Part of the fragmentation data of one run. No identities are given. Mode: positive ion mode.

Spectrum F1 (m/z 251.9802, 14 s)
84.9628/16.00
130.9350/14.36
140.9170/43.87
158.9282/100.00
176.9394/36.82
186.9220/12.71
194.9502/42.94
204.9338/19.06
214.9198/13.17
232.9274/12.47

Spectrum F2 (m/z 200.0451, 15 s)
97.0282/26.93
98.9756/100.00
99.9802/19.70
110.9758/29.71
116.9847/18.07
119.0170/22.33
128.9863/31.03
131.0183/29.39
140.9876/21.68
145.0329/24.79

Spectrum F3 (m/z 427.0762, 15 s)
158.9966/15.37
170.9974/29.91
177.0067/17.05
185.0133/19.45
189.0063/37.87
201.0080/20.39
219.0182/40.26
237.0289/22.44
261.0275/51.03
279.0396/100.00

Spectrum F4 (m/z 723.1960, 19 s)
381.0797/100.00
382.0818/14.53
383.0795/10.69

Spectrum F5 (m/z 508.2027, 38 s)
103.0540/7.80
120.0809/100.00
121.0846/11.20
127.0394/6.63
149.0611/11.36
166.0870/91.31
167.0898/7.86
279.0391/6.29
321.0485/6.35
365.1032/8.14

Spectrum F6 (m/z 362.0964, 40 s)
97.0270/100.00
105.0335/48.00
127.0378/58.01
145.0510/77.98
160.9813/40.41
163.0595/95.21
201.0072/37.21
201.0371/35.60
219.0190/31.20
305.0875/64.79

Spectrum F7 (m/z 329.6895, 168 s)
110.0709/13.34
172.1095/13.24
197.1042/100.00
198.1043/14.87
207.0855/24.57
214.1310/99.71
215.1406/21.23
285.2036/42.58
312.2159/12.63
313.1997/24.88

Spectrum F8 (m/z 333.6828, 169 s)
110.0714/100.00
127.0513/18.65
162.0683/20.18
165.0792/15.36
190.0637/17.04
207.0890/63.96
217.0710/12.30
235.0821/39.94
252.1096/61.72
331.1526/19.86

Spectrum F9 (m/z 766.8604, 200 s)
102.0543/37.60
129.1011/39.23
175.1198/32.47
183.1493/100.00
272.1306/29.00
296.1225/23.90
331.1740/25.17
339.6916/31.93
381.6996/26.83
512.2917/58.94

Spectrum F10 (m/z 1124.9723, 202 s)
130.0885/25.36
286.1573/29.40
310.1756/42.21
421.2075/31.64
540.2689/41.96
1018.5244/26.88
1026.4927/42.71
1026.9854/35.17
1075.4709/33.16
1124.9723/100.00

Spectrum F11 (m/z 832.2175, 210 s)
86.0948/27.73
104.0529/42.58
113.0709/24.48
133.0603/100.00
183.1486/44.51
199.0719/23.32
741.7396/24.66
793.4229/29.10
793.7668/25.83
794.0927/29.47

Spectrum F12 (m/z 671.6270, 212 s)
102.0556/96.14
147.1128/79.59
173.1289/85.01
213.0864/78.03
226.0864/59.86
231.0986/76.86
310.1765/100.00
312.1588/57.81
337.1106/58.74
540.2698/93.41

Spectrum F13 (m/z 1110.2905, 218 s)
183.1486/21.23
186.0811/11.20
189.1248/15.10
204.0864/22.91
211.1428/12.11
286.1766/100.00
287.1774/18.62
676.3179/11.59
740.7968/9.77
897.8732/9.38

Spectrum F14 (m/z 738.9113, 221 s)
147.1138/38.11
183.1496/62.26
211.1458/100.00
212.1466/44.19
226.1181/75.29
226.1484/39.53
244.1680/85.16
310.2126/47.58
343.2269/40.06
600.2687/41.33

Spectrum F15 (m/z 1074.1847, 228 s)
138.0579/20.70
168.0639/11.22
183.1510/15.38
189.1227/9.14
204.0863/14.88
211.1451/21.53
286.1766/100.00
287.1791/25.76
366.1389/7.40
385.2421/10.89

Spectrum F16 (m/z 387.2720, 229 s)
107.0169/2.82
178.1216/21.29
179.1217/5.75
187.0351/3.77
201.8564/3.13
202.1087/4.16
205.1322/100.00
205.1773/3.09
206.1330/10.78
291.9640/2.82

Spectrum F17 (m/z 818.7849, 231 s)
136.0755/24.48
169.1351/32.13
171.1488/58.59
197.1275/21.47
198.1256/23.02
199.1450/100.00
211.1447/22.66
226.1183/66.50
227.1043/28.12
312.2250/16.56

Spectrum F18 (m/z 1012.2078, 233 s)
132.0780/43.09
183.1528/41.97
204.0890/100.00
243.1107/35.94
298.1795/29.91
372.1580/50.00
426.2374/61.18
485.2409/61.82
644.8324/33.47
825.4254/33.47

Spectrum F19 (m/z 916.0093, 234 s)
226.1203/60.74
231.0935/16.48
327.1653/15.44
328.1490/24.24
345.1771/100.00
346.1774/16.48
356.2330/10.44
436.2595/11.47
697.3672/12.85
780.4311/10.01

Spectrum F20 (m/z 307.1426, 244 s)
104.9644/15.01
107.0829/13.00
118.9813/13.55
131.0020/19.41
147.1216/12.63
155.0406/15.93
163.0334/15.56
173.0490/57.13
191.0599/46.14
209.0695/100.00

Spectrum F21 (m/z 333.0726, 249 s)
110.0389/14.28
124.1166/20.83
133.0712/12.05
136.1199/10.50
177.0606/14.98
197.1418/13.09
234.1511/10.50
237.0681/11.88
246.1113/11.19
333.0707/100.00

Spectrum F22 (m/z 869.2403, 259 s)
86.0980/53.56
101.0724/53.56
136.0741/55.47
183.1490/69.92
227.1762/100.00
252.1075/53.56
280.1654/74.61
334.1884/57.67
456.2734/56.01
572.3274/53.56

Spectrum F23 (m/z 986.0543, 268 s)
136.0759/71.53
169.1348/80.81
197.1272/67.24
230.1139/55.18
280.1664/100.00
325.1862/78.66
396.2224/67.68
509.3087/54.30
523.3015/61.23
764.4075/67.04

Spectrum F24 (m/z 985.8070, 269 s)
136.0749/56.49
169.1344/40.55
183.1489/42.43
197.1308/44.53
226.1203/100.00
268.1623/43.90
280.1638/60.50
396.2240/58.84
448.2329/43.29
456.2795/49.17

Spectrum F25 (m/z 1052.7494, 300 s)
101.0730/30.52
115.0868/24.83
183.1503/52.39
198.1264/30.25
211.1451/38.28
226.1188/100.00
257.1230/29.57
286.1395/25.27
323.1720/31.54
436.2580/39.82

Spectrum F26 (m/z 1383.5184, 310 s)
169.0972/94.38
211.1442/79.25
244.1674/70.95
268.1663/67.09
367.2338/81.45
410.2408/93.46
437.2156/64.75
578.2979/94.63
1363.7284/100.00
1364.7317/94.97

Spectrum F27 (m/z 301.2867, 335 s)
85.1108/10.45
100.9707/9.92
110.1113/9.66
110.1259/9.00
112.0282/10.45
130.0175/9.39
154.0241/10.98
183.1719/12.17
240.2318/100.00
241.2341/16.80

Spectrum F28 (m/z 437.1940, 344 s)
111.0226/12.19
140.0336/13.62
198.9665/12.19
208.1001/11.83
219.9526/11.83
284.0770/14.33
289.9771/12.72
300.0005/13.26
349.9004/15.59
437.1942/100.00

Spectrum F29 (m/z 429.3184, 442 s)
80.9522/9.42
111.0833/8.41
198.9889/8.03
226.9561/10.83
270.1176/8.15
273.0692/8.28
311.2968/11.59
333.0668/9.17
411.9826/8.15
429.3172/100.00

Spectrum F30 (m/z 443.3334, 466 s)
90.9780/5.15
109.0624/4.31
159.1078/3.98
173.9515/5.02
191.0225/4.17
223.8701/3.92
237.0867/4.04
238.9728/4.37
261.1309/3.92
443.3345/100.00

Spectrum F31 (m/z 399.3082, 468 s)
83.0892/13.79
120.9867/8.03
130.0856/9.10
149.0957/9.10
244.9249/7.90
285.2208/8.03
287.1342/8.84
304.8125/8.70
315.1823/8.57
399.3091/100.00

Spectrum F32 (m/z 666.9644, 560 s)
87.0438/100.00
135.1212/50.34
203.1273/44.51
261.1699/47.75
284.8235/63.87
334.0165/45.17
475.3004/47.75
591.3846/50.34
623.4240/47.75
646.4376/42.58

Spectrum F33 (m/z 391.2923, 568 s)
109.1065/11.82
117.0684/10.15
149.0275/100.00
150.0315/9.39
172.0998/22.28
184.8948/16.97
186.8981/10.00
263.2129/9.55
269.8820/10.30
389.2668/13.02

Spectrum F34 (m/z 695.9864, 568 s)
87.0466/100.00
117.0942/29.30
175.1392/60.55
190.9061/37.11
203.1326/39.84
319.2134/62.89
341.2028/29.69
399.2439/29.30
475.2934/29.69
675.9560/41.02

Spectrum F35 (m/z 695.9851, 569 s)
88.0500/100.00
117.0932/80.47
162.9128/55.03
175.1437/49.12
190.9044/55.62
233.1805/59.18
319.2141/60.35
475.2954/56.79
649.4293/72.17
693.4992/50.88

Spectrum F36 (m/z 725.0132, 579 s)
87.0474/97.66
145.0907/75.78
157.1263/83.59
233.1829/66.41
258.1789/64.06
337.2798/70.31
365.1094/64.84
475.2995/85.94
704.4880/78.12
704.9899/100.00

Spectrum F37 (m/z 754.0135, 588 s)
87.0451/100.00
200.1211/88.23
203.1261/84.81
285.8192/46.07
287.1777/41.67
319.2641/41.67
341.1921/51.95
417.2419/76.95
649.4156/50.49
675.9464/49.02

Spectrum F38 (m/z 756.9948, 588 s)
115.0762/20.62
145.0860/17.39
184.0739/29.39
200.1170/15.23
203.1285/22.58
261.1654/21.51
285.8150/14.34
365.1102/14.34
733.9947/19.35
756.9894/100.00

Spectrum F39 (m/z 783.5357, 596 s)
87.0447/100.00
90.9820/23.25
157.1262/25.59
200.1227/35.47
203.1312/47.09
319.2094/22.67
341.1899/23.25
707.4482/22.39
762.5160/40.11
763.0150/27.61

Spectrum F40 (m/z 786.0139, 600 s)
87.0474/12.52
145.0837/15.32
161.0190/11.36
203.1318/11.20
226.9541/14.99
300.0082/13.18
368.8047/11.36
416.2328/11.69
762.5236/15.65
786.0137/100.00

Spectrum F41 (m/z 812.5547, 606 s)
87.0446/100.00
203.1302/45.19
233.1754/43.90
271.9734/18.44
273.1450/26.25
341.1988/20.78
354.8373/18.44
417.2448/24.94
475.2788/31.69
591.3694/23.12

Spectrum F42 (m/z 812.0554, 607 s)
87.0448/100.00
117.0919/33.01
145.0841/39.23
200.1192/27.51
203.1286/52.64
261.1718/37.79
365.1149/39.94
399.2366/27.51
479.3722/33.01
515.3148/36.35

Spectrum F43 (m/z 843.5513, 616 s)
87.0447/18.90
87.0641/7.71
175.9552/6.65
203.1297/9.55
261.1727/17.83
320.2242/6.85
574.2336/8.68
631.4028/10.03
823.5390/6.46
843.5532/100.00

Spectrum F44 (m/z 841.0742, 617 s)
87.0455/49.00
117.0912/37.11
145.0882/29.17
200.1226/35.13
203.1283/100.00
261.1667/28.91
319.2181/33.15
341.1956/25.78
533.3239/26.90
591.3698/28.61

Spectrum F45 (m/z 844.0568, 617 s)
87.0452/23.30
101.0967/8.88
117.0889/10.55
145.0876/10.66
200.1204/19.54
203.1301/9.61
418.2484/12.23
475.2948/10.45
821.0434/10.86
844.0578/100.00

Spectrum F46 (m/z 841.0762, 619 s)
87.0461/100.00
117.0900/32.52
157.1192/28.10
175.1321/23.01
200.1191/24.56
203.1290/35.84
341.1870/24.12
515.3102/23.45
649.4077/23.01
823.5305/26.10

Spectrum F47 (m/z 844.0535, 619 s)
87.0555/13.87
157.1183/12.08
200.1239/9.83
205.1346/14.10
229.1394/12.56
319.2146/19.43
533.3422/12.44
820.5499/11.14
821.0625/12.32
844.0558/100.00

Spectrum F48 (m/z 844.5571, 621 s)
87.0482/34.83
157.1229/14.40
203.1289/20.42
226.9556/15.69
278.9933/15.26
284.9649/13.97
475.2894/30.75
591.3557/15.26
659.4369/16.12
844.5518/100.00

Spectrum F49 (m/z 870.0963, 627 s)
87.0441/100.00
117.0915/46.95
145.0856/43.24
175.1369/28.12
200.1241/70.31
258.1645/27.86
261.1724/23.07
319.2162/27.32
417.2502/25.20
591.3740/27.59

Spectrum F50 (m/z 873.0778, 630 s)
87.0461/34.67
145.0888/13.72
179.0961/10.77
200.1215/19.18
203.1278/21.83
229.1403/17.41
234.1818/10.33
261.1798/12.83
533.3312/12.10
873.0750/100.00

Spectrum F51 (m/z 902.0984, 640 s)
87.0450/18.88
101.0867/15.79
145.0859/21.38
159.0630/18.11
203.1288/18.30
216.9191/15.79
261.1643/16.18
403.2704/17.15
417.2391/16.18
902.1054/100.00

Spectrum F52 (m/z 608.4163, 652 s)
113.0926/9.04
148.9808/8.10
162.9944/14.98
191.0299/10.25
213.1072/8.91
307.0116/8.50
331.2147/8.64
373.1551/8.77
446.2877/8.23
608.4172/100.00

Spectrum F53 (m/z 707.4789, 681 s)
90.9798/12.19
133.0884/14.18
189.1615/10.69
326.2165/11.85
337.2725/14.86
423.2545/10.52
639.4960/100.00
640.4970/35.57
641.5103/26.54
705.4431/16.86

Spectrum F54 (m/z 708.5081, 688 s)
439.2011/39.21
495.2654/93.85
495.3219/17.42
496.2646/28.10
551.3277/87.94
552.3304/35.01
607.3901/100.00
608.3902/51.32
663.4531/77.64
664.4532/48.51

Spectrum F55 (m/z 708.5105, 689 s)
439.1979/19.54
495.2680/90.97
496.2676/52.83
551.3266/61.08
552.3294/79.15
553.3373/35.72
607.3911/100.00
608.3965/46.61
663.4523/78.03
664.4515/73.49

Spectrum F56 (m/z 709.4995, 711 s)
87.0437/10.53
151.0414/9.85
308.9426/10.39
641.5100/100.00
641.6218/10.26
642.5132/70.46
643.5155/22.44
665.5893/10.26
706.1281/8.89
707.4889/11.77

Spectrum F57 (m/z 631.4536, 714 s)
90.9782/21.55
99.0803/11.91
166.0578/12.96
199.1324/13.31
282.1010/12.61
313.2765/16.11
563.4673/100.00
564.4682/51.12
565.4627/22.41
631.4480/22.07

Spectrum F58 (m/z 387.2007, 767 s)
172.0946/17.09
184.9837/19.85
185.9818/13.60
189.0468/11.95
212.9833/12.87
341.1931/26.46
353.1538/12.13
385.2527/27.56
385.3026/15.08
387.1965/100.00

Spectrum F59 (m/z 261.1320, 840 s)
91.0558/15.37
105.0704/16.06
145.0650/14.94
161.0971/22.35
164.1074/30.18
189.0955/24.02
204.1033/13.40
206.1190/11.59
245.1549/12.57
261.1327/100.00

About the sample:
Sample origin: Homo sapiens
MS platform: maXis
Run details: method: RPLC positive mode, maXis impact HD; material: breast milk
Project: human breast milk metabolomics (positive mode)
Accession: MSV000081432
